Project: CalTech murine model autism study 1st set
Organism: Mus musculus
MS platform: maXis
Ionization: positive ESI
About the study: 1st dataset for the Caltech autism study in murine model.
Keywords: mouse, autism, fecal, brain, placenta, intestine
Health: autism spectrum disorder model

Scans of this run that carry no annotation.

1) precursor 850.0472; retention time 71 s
136.064/0.12
272.939/0.11
350.119/0.14
402.844/0.14
555.286/0.11
583.965/0.12
595.920/0.14
675.981/0.17
807.913/0.16
807.998/1.00
808.973/0.17
809.010/0.16
836.946/0.14
850.050/0.38

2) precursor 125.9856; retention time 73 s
80.049/0.06
84.959/1.00
102.968/0.05
116.019/0.08
120.980/0.20
125.983/0.12

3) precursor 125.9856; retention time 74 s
84.960/1.00
89.010/0.08
90.960/0.05
102.969/0.15
125.985/0.09

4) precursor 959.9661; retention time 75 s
251.074/0.12
372.049/0.14
561.494/0.11
574.839/0.09
595.921/0.10
629.866/0.09
678.046/0.09
740.308/0.09
768.868/0.13
798.828/0.11
851.957/0.11
891.060/0.13
957.978/0.25
959.975/1.00

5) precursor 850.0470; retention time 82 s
300.997/0.10
317.934/0.09
349.923/0.10
458.027/0.13
607.289/0.11
655.971/0.27
667.868/0.10
675.992/0.20
678.174/0.11
698.058/0.10
700.038/0.11
806.688/0.10
808.003/1.00
850.054/0.39

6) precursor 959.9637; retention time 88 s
218.092/0.13
291.946/0.09
307.067/0.14
417.286/0.18
479.108/0.09
496.454/0.10
543.910/0.14
563.901/0.09
587.356/0.09
760.016/0.16
825.798/0.10
840.391/0.09
957.999/0.18
959.966/1.00

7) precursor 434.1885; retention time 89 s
86.063/0.12
159.066/0.14
197.139/0.15
201.069/0.15
206.976/0.12
298.995/0.15
319.021/0.19
355.036/0.12
376.466/0.12
387.022/0.13
395.979/0.12
399.804/0.13
414.198/0.19
434.188/1.00

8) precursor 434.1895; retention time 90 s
129.062/0.13
130.047/0.11
153.062/0.13
170.094/0.11
179.993/0.09
272.134/0.11
290.868/0.09
305.906/0.15
312.872/0.12
323.155/0.21
339.001/0.09
343.219/0.14
392.172/0.09
434.190/1.00

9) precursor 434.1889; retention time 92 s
127.085/0.14
154.108/0.14
199.165/0.13
201.064/0.21
240.165/0.13
255.137/0.14
326.236/0.17
331.230/0.14
374.164/0.12
385.259/0.13
411.856/0.15
417.158/0.14
432.235/0.22
434.185/1.00

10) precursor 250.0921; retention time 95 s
136.061/1.00
137.071/0.10
138.014/0.15
170.924/0.12
175.926/0.09
183.110/0.10
186.081/0.18
203.986/0.16
204.082/0.13
206.975/0.11
221.972/0.09
244.113/0.09
247.049/0.13
250.090/0.79

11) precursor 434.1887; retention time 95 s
90.033/0.03
201.071/0.03
209.162/0.05
223.164/0.03
240.171/0.04
246.126/0.03
261.086/0.04
291.185/0.04
323.154/0.07
374.162/0.03
393.189/0.03
416.177/0.03
417.164/0.03
434.187/1.00

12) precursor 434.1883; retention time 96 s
127.087/0.06
146.025/0.03
150.006/0.03
159.057/0.03
169.098/0.19
201.068/0.10
215.097/0.03
218.096/0.03
220.097/0.02
240.170/0.03
257.198/0.04
306.134/0.03
323.156/0.05
434.189/1.00
